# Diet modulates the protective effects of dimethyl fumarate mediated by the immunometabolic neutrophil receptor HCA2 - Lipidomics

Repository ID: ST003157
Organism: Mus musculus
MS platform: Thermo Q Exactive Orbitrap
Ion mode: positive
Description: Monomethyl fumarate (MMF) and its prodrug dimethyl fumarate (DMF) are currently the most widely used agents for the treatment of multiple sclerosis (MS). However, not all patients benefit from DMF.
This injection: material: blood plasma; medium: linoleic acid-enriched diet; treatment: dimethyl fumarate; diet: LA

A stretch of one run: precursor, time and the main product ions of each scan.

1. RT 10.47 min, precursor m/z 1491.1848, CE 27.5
125.000 | 2.78
184.074 | 100.00
760.578 | 2.30

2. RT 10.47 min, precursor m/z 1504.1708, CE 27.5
125.000 | 2.43
184.074 | 100.00
185.078 | 6.04

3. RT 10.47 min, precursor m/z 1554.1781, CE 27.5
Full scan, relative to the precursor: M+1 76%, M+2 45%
125.000 | 2.76
146.982 | 2.81
184.074 | 100.00
556.039 | 2.17
599.506 | 4.39
918.790 | 3.01
1253.371 | 2.53
1261.149 | 2.69

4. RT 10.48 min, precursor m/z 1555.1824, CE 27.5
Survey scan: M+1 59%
125.000 | 3.03
146.982 | 3.39
184.074 | 100.00
185.078 | 5.53
198.090 | 2.35
241.679 | 2.32
258.631 | 2.28
302.498 | 2.06
369.944 | 2.26
599.504 | 6.45
783.578 | 2.87

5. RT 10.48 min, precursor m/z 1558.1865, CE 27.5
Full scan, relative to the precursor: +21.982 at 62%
125.000 | 3.98
184.074 | 100.00
185.077 | 4.90
198.090 | 3.41
779.413 | 2.29
1367.615 | 2.17
1452.621 | 2.15
1509.194 | 2.16
1542.891 | 2.12

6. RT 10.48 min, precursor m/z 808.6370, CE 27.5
86.097 | 6.12
146.982 | 8.12
184.074 | 100.00
185.077 | 4.00
625.520 | 2.73

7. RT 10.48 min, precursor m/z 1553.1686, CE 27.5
117.887 | 3.85
125.027 | 3.49
157.196 | 4.03
162.710 | 4.24
184.074 | 100.00
222.181 | 5.79
271.557 | 6.67
274.965 | 5.58
482.527 | 6.87
553.492 | 8.44
1404.455 | 9.92

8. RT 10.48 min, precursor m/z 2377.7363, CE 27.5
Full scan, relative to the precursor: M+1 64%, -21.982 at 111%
184.074 | 100.00
190.023 | 37.65
304.130 | 41.89
410.188 | 44.14
599.501 | 90.38
723.499 | 72.51
1056.347 | 70.41
1992.021 | 69.87
2015.006 | 72.95

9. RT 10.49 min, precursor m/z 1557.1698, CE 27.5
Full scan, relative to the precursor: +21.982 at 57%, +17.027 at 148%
132.662 | 3.57
146.982 | 11.76
184.074 | 100.00
185.077 | 11.32
198.090 | 3.60
215.990 | 4.07
404.415 | 5.90
536.638 | 4.83
577.528 | 6.71
599.503 | 10.03
600.507 | 8.64
703.394 | 5.98
746.174 | 5.39
1443.109 | 6.50

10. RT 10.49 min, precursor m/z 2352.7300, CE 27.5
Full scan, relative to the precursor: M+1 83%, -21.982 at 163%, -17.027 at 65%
165.884 | 10.78
182.998 | 10.70
184.074 | 100.00
185.080 | 11.04
193.219 | 10.00
199.896 | 10.88
325.627 | 14.93
507.258 | 22.67
599.503 | 33.67
600.504 | 16.42
723.497 | 33.30
724.348 | 16.94
1243.910 | 19.15
1349.604 | 18.55

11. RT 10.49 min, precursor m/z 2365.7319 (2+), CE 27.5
364.537 | 65.19
388.020 | 77.54
442.933 | 69.29
479.046 | 67.68
559.476 | 68.51
783.589 | 100.00
1601.719 | 95.31

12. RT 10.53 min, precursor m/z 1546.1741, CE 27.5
125.000 | 2.90
184.074 | 100.00
760.588 | 2.66
786.603 | 2.37

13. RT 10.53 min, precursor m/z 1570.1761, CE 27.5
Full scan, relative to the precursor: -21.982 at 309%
125.000 | 2.96
184.074 | 100.00
198.090 | 2.13
760.590 | 3.15
810.606 | 2.68

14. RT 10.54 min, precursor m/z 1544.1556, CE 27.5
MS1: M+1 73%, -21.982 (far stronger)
125.000 | 2.71
146.982 | 16.75
184.074 | 100.00
198.090 | 2.78
577.521 | 4.02
578.525 | 5.12
599.503 | 11.96
600.507 | 13.37
601.508 | 4.23
723.496 | 6.65
724.497 | 8.26
725.500 | 2.96
760.587 | 2.67
782.568 | 6.22
783.571 | 8.16
784.581 | 5.87

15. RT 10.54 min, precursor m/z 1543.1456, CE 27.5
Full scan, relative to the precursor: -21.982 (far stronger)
146.982 | 100.00
147.986 | 2.29
184.074 | 30.83
198.090 | 11.61
265.253 | 2.08
467.254 | 3.98
577.521 | 27.95
578.525 | 18.82
599.503 | 81.40
600.506 | 48.90
723.495 | 42.41
724.499 | 30.18
782.570 | 42.80
783.571 | 34.25

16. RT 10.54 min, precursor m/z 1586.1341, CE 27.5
125.000 | 3.61
184.074 | 100.00
185.078 | 5.57

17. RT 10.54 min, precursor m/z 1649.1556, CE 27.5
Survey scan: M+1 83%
125.000 | 4.08
184.074 | 100.00
760.588 | 4.57
1538.673 | 2.08

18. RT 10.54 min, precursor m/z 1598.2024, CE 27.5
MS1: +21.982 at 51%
125.000 | 2.83
133.614 | 2.16
165.980 | 2.81
179.064 | 2.93
184.074 | 100.00
185.077 | 17.29
186.079 | 7.62
227.306 | 3.17
331.261 | 3.31
411.743 | 3.63
438.831 | 3.67
483.424 | 3.98
538.376 | 3.47
622.237 | 3.95
1537.201 | 5.96

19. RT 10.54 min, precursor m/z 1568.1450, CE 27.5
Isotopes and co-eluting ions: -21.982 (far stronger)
111.720 | 2.79
126.564 | 2.55
129.366 | 3.06
133.475 | 2.66
146.982 | 23.62
146.991 | 3.49
157.119 | 2.66
173.973 | 3.03
184.074 | 100.00
198.090 | 4.96
220.679 | 3.93
233.594 | 3.28
251.441 | 3.65
263.564 | 4.17
265.200 | 3.68
283.316 | 3.67
302.000 | 4.67
358.874 | 3.95
396.019 | 4.21
414.482 | 4.50
577.522 | 7.29
599.504 | 17.80
625.520 | 19.21
723.496 | 16.69
749.514 | 10.27
782.564 | 8.40
808.584 | 19.93
996.949 | 5.08

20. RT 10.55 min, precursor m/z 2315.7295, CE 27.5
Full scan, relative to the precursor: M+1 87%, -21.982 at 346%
179.859 | 3.26
184.074 | 100.00
185.077 | 7.06
198.089 | 13.05
305.837 | 3.97
341.860 | 4.61
357.224 | 4.07
467.255 | 5.22
511.563 | 4.70
577.521 | 15.12
599.503 | 45.34
600.506 | 8.92
625.522 | 9.04
723.495 | 48.02
724.503 | 6.71
749.514 | 7.23
760.587 | 7.05
782.567 | 51.03
783.577 | 15.69
808.586 | 10.31
1506.259 | 5.26
1755.366 | 6.63

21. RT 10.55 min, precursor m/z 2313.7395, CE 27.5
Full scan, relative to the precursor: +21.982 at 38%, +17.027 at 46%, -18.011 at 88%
184.074 | 100.00
185.078 | 2.56
198.090 | 7.32
207.045 | 2.27
220.599 | 2.73
504.350 | 9.26
577.523 | 4.39
599.502 | 6.06
760.597 | 4.16
770.430 | 3.48
782.578 | 6.95
1019.050 | 3.70
1022.859 | 3.67
1449.523 | 3.89

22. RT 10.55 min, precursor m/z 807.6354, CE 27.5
86.097 | 3.85
91.950 | 8.56
184.074 | 100.00
185.078 | 2.65

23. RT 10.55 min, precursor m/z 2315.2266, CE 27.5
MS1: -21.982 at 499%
166.134 | 2.73
184.074 | 100.00
185.077 | 5.19
198.090 | 9.97
215.833 | 2.73
217.177 | 2.59
223.629 | 2.76
239.646 | 2.47
342.883 | 2.96
395.025 | 3.15
436.315 | 3.17
525.984 | 3.44
577.522 | 13.32
599.502 | 27.66
600.509 | 5.06
723.501 | 20.28
749.519 | 4.90
760.593 | 5.52
782.568 | 28.27
783.570 | 7.48
806.563 | 3.61
808.598 | 4.94
1085.281 | 4.10
1135.864 | 4.23
1191.530 | 4.55
1428.307 | 4.64

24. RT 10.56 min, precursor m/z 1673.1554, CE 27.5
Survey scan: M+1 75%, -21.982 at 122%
134.470 | 3.70
146.982 | 4.87
156.279 | 4.60
163.334 | 4.23
184.074 | 100.00
249.357 | 5.52
257.002 | 6.32
440.741 | 6.82
561.993 | 6.60
1296.450 | 8.20
1467.972 | 8.69

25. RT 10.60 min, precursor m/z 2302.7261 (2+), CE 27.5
467.254 | 2.23
577.523 | 11.97
578.525 | 2.41
599.503 | 43.80
600.508 | 10.05
723.496 | 49.93
724.498 | 10.95
760.583 | 4.27
761.590 | 2.31
774.605 | 5.26
782.569 | 100.00
783.573 | 23.16
1542.140 | 8.65
1543.147 | 5.93

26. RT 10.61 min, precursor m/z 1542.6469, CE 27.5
146.982 | 91.02
184.074 | 17.25
198.090 | 9.66
467.254 | 5.23
577.521 | 34.91
578.526 | 4.43
599.503 | 100.00
600.505 | 9.84
723.496 | 58.11
724.498 | 6.68
782.569 | 56.20
783.571 | 7.40

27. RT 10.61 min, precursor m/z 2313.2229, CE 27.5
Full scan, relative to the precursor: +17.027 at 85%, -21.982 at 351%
184.074 | 100.00
185.076 | 3.38
198.089 | 14.47
224.067 | 3.91
478.333 | 11.21
504.348 | 17.61
577.524 | 7.73
599.504 | 16.36
600.510 | 10.34
723.498 | 18.10
724.500 | 10.50
761.607 | 5.49
782.569 | 19.74
783.574 | 8.56
1159.846 | 13.77

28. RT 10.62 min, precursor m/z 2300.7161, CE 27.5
184.074 | 100.00
185.078 | 5.73
198.089 | 16.43
235.322 | 4.17
328.448 | 3.87
341.287 | 4.10
349.461 | 3.35
478.332 | 13.57
504.348 | 22.75
505.352 | 5.17
553.111 | 4.61
577.521 | 8.41
578.526 | 5.81
599.505 | 12.26
651.442 | 6.57
723.499 | 10.37
760.586 | 8.05
779.556 | 7.20
780.066 | 10.08
782.573 | 12.34
798.537 | 8.11
799.533 | 7.61
994.987 | 4.70
1081.791 | 5.29
1159.316 | 7.22
1159.857 | 15.67
1160.355 | 7.36
1950.494 | 6.93

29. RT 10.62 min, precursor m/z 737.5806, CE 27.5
67.020 | 3.26
86.097 | 5.61
91.949 | 6.12
182.787 | 3.22
184.074 | 100.00
185.077 | 40.55
186.079 | 38.89
187.082 | 4.27
331.970 | 3.44
356.291 | 3.56
516.766 | 4.34
597.505 | 4.02

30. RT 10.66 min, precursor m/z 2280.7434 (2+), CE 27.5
760.587 | 100.00
761.592 | 22.52
774.607 | 5.59
1520.169 | 22.84
1521.179 | 12.22
2688.296 | 2.31
3733.152 | 2.82
4158.565 | 2.14

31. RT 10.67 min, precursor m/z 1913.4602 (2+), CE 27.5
504.350 | 3.78
577.525 | 6.51
578.525 | 3.24
599.503 | 23.82
600.507 | 16.74
723.499 | 23.38
724.502 | 18.03
725.510 | 4.31
760.587 | 100.00
761.592 | 32.10
762.591 | 4.51
774.602 | 5.67
775.614 | 3.50
782.570 | 41.11
783.573 | 37.57
784.570 | 14.05
786.607 | 18.90
787.604 | 4.62
1038.995 | 3.24
1520.172 | 18.88
1521.174 | 14.56
1522.167 | 4.48
1542.177 | 3.45
1543.149 | 4.43
1544.178 | 3.72
1546.201 | 11.32
1547.202 | 4.04
3245.498 | 3.66

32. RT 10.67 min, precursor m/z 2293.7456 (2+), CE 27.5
577.520 | 3.61
599.504 | 22.06
600.511 | 8.91
723.495 | 16.91
724.501 | 8.61
725.504 | 4.07
734.576 | 3.31
760.588 | 100.00
761.593 | 35.33
762.603 | 6.65
774.606 | 7.98
782.570 | 42.90
783.571 | 33.47
784.579 | 12.37
786.604 | 18.76
787.610 | 6.35
1520.161 | 17.40
1521.183 | 16.24
1542.136 | 5.94
1543.152 | 5.94
1544.142 | 5.37
1546.174 | 9.59
1547.185 | 6.03
1599.226 | 4.18
2840.665 | 4.35

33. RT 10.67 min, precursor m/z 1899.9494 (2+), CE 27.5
295.479 | 2.35
342.589 | 2.39
356.321 | 2.10
398.068 | 2.56
440.565 | 2.76
760.587 | 100.00
761.592 | 32.47
762.598 | 4.14
774.609 | 3.62
1076.665 | 3.87
1520.173 | 24.48
1521.160 | 9.90
1852.071 | 3.51
2032.432 | 3.28
3755.146 | 4.19

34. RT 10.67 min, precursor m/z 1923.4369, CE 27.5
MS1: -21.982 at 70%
146.982 | 64.70
147.985 | 2.00
184.074 | 32.45
198.089 | 14.27
265.253 | 2.14
441.238 | 3.02
467.256 | 5.27
483.480 | 2.07
577.520 | 33.89
578.523 | 14.01
599.502 | 100.00
600.505 | 35.94
601.506 | 4.11
625.517 | 2.90
688.242 | 2.45
723.495 | 66.02
724.498 | 28.08
725.507 | 5.29
760.590 | 2.49
782.569 | 82.91
783.570 | 31.52
784.579 | 7.68
791.948 | 2.29
826.840 | 2.67
1142.656 | 2.82

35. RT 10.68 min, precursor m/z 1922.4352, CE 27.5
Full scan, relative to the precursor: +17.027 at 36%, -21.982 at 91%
146.982 | 53.81
153.693 | 2.46
181.573 | 2.41
184.074 | 19.20
198.089 | 11.77
265.254 | 3.15
348.514 | 3.03
459.497 | 4.23
467.257 | 4.13
577.521 | 33.33
578.526 | 8.07
599.503 | 100.00
600.506 | 16.65
618.219 | 4.01
693.928 | 3.78
723.495 | 71.83
724.501 | 17.55
782.570 | 88.09
783.576 | 13.20
810.574 | 4.00
1720.045 | 4.64
1799.841 | 4.71

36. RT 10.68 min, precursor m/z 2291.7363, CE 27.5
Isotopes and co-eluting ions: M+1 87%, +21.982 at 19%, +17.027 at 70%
184.074 | 100.00
185.077 | 3.96
198.089 | 6.19
571.954 | 3.12
577.524 | 7.21
599.503 | 21.61
600.502 | 5.45
723.497 | 20.51
724.499 | 2.87
760.587 | 6.15
782.568 | 27.59
783.576 | 8.90
1209.910 | 2.91

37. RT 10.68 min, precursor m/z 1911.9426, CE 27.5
146.982 | 12.19
184.074 | 100.00
185.077 | 3.71
198.089 | 5.45
577.516 | 7.67
578.525 | 2.61
599.503 | 23.11
600.507 | 8.83
723.496 | 17.60
724.501 | 5.51
760.582 | 6.60
782.569 | 22.20
783.573 | 6.97

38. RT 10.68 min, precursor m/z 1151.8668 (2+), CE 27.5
159.490 | 5.95
175.956 | 6.20
184.074 | 100.00
234.701 | 7.42
274.263 | 8.73
295.050 | 8.10
384.730 | 9.25
430.613 | 9.85
599.505 | 21.07
600.519 | 10.83
682.956 | 9.88
723.501 | 17.27
760.588 | 11.65
857.337 | 10.80

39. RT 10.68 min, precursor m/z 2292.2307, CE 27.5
184.074 | 100.00
185.077 | 2.73
198.089 | 7.23
413.173 | 2.03
447.945 | 2.14
550.640 | 2.40
577.525 | 7.06
599.501 | 16.00
600.508 | 4.85
723.496 | 18.68
724.505 | 5.24
760.589 | 7.54
782.568 | 27.12
783.572 | 12.36
937.988 | 2.34
1908.919 | 2.95

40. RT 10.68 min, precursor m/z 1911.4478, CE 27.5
146.982 | 13.42
184.074 | 100.00
198.090 | 5.20
458.390 | 2.34
478.339 | 2.08
520.558 | 2.22
562.501 | 2.34
577.519 | 6.86
578.531 | 2.48
599.502 | 23.16
600.507 | 5.04
715.755 | 2.49
723.498 | 22.63
724.494 | 3.68
724.623 | 2.65
760.589 | 6.79
782.572 | 25.49
783.573 | 6.41
794.834 | 2.87
1413.561 | 2.84

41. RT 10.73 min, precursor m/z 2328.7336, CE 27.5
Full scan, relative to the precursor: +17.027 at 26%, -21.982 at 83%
160.294 | 4.72
184.074 | 88.96
185.077 | 7.10
198.088 | 20.20
274.149 | 6.90
395.896 | 8.75
460.393 | 8.01
577.523 | 26.71
578.531 | 8.64
599.505 | 100.00
600.509 | 29.39
625.517 | 30.25
723.497 | 73.73
724.500 | 22.77
749.514 | 13.26
773.507 | 10.06
782.569 | 83.64
783.575 | 31.15
808.582 | 35.74
832.585 | 11.57
833.583 | 10.07
2099.128 | 10.30

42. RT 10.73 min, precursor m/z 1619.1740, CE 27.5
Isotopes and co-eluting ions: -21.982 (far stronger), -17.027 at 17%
125.000 | 3.73
146.982 | 29.03
184.074 | 100.00
198.089 | 4.92
256.035 | 2.18
599.504 | 3.70
600.508 | 2.38
603.539 | 5.00
625.519 | 18.18
626.525 | 7.65
627.543 | 2.65
649.520 | 38.31
650.524 | 26.83
685.427 | 2.22
749.517 | 8.64
750.519 | 6.65
773.510 | 11.08
774.514 | 6.56
808.591 | 11.21
809.590 | 7.33
832.585 | 8.03
833.592 | 5.78

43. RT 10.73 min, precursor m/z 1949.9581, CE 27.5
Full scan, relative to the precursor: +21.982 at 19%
146.982 | 14.29
184.074 | 100.00
185.077 | 3.42
198.089 | 7.89
552.043 | 2.04
577.523 | 5.41
599.503 | 16.15
600.509 | 5.92
625.517 | 8.96
639.027 | 2.17
649.522 | 5.77
723.497 | 10.46
724.497 | 4.28
749.511 | 3.16
760.588 | 5.09
773.500 | 3.15
782.566 | 15.27
783.577 | 6.32
808.586 | 5.43
809.593 | 2.51
810.597 | 3.49

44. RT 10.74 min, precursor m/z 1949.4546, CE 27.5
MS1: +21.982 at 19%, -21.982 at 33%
146.982 | 23.22
163.957 | 2.16
184.074 | 100.00
185.077 | 3.33
198.089 | 6.33
233.611 | 2.57
577.521 | 8.66
599.507 | 21.91
600.509 | 9.71
603.536 | 4.63
625.521 | 9.69
649.520 | 9.59
723.498 | 15.08
724.502 | 9.19
737.553 | 3.97
749.518 | 4.63
782.576 | 17.68
783.569 | 6.03
808.588 | 7.54
809.585 | 6.74
1093.907 | 4.35
1261.145 | 4.30
1802.652 | 5.40

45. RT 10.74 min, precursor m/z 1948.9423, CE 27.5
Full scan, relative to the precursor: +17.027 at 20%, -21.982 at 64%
146.982 | 41.85
148.714 | 4.92
184.074 | 100.00
198.089 | 13.29
255.781 | 6.07
282.749 | 7.51
310.201 | 7.24
484.359 | 7.86
573.089 | 8.89
577.527 | 22.06
599.504 | 60.21
600.505 | 21.59
625.522 | 12.59
649.520 | 33.06
650.512 | 12.23
723.496 | 38.62
724.499 | 17.38
782.570 | 32.93
783.575 | 17.08
1664.385 | 9.58
1682.446 | 11.77

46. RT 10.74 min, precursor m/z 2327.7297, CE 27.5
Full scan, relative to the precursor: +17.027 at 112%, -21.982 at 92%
163.480 | 10.28
184.074 | 100.00
198.092 | 11.03
270.269 | 15.38
301.233 | 11.66
354.276 | 11.59
412.621 | 14.37
507.260 | 19.92
599.501 | 48.27
600.502 | 17.33
609.637 | 15.01
649.529 | 16.16
723.496 | 37.33
782.566 | 46.58
785.623 | 16.05
2016.015 | 19.08

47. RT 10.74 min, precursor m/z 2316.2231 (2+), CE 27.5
547.011 | 34.94
639.168 | 40.55
782.574 | 100.00
783.558 | 50.88
4144.669 | 59.33

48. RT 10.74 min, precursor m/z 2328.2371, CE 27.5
184.074 | 100.00
194.332 | 12.83
210.106 | 12.96
401.998 | 14.22
524.495 | 19.63
577.520 | 32.57
599.506 | 54.69
625.684 | 17.97
649.522 | 26.78
723.496 | 44.78
746.043 | 18.64
782.567 | 61.13

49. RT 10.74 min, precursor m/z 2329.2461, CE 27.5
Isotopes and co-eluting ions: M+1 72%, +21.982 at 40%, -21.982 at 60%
174.340 | 7.71
184.074 | 100.00
296.498 | 8.21
299.077 | 8.28
391.952 | 8.94
434.115 | 10.61
507.221 | 19.70
538.487 | 10.39
577.523 | 13.70
599.505 | 39.33
625.517 | 15.26
723.498 | 27.66
724.502 | 22.71
782.570 | 40.87
783.571 | 23.38
808.596 | 14.00
860.949 | 11.50
940.067 | 14.31
943.733 | 12.84
1042.176 | 11.70
1100.673 | 12.77

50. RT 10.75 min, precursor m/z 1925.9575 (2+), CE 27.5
355.835 | 35.74
651.770 | 40.11
760.588 | 100.00
968.874 | 50.29
1086.225 | 51.90
1428.278 | 55.47
2075.721 | 61.33
2262.422 | 51.66

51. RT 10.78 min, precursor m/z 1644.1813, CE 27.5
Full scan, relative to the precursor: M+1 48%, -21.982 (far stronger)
124.999 | 3.85
146.982 | 36.69
184.074 | 93.12
198.089 | 11.29
269.723 | 2.87
341.307 | 6.20
355.200 | 3.49
369.820 | 3.38
400.946 | 3.04
404.852 | 3.99
489.239 | 5.20
621.725 | 3.61
627.541 | 8.66
628.542 | 8.74
649.518 | 83.84
650.523 | 100.00
651.523 | 31.96
773.511 | 27.86
774.513 | 37.79
775.524 | 14.07
832.589 | 15.06
833.591 | 16.61
834.595 | 15.83
1096.935 | 4.33
1347.733 | 3.95
1466.780 | 3.82
1476.644 | 4.21
1585.121 | 4.66
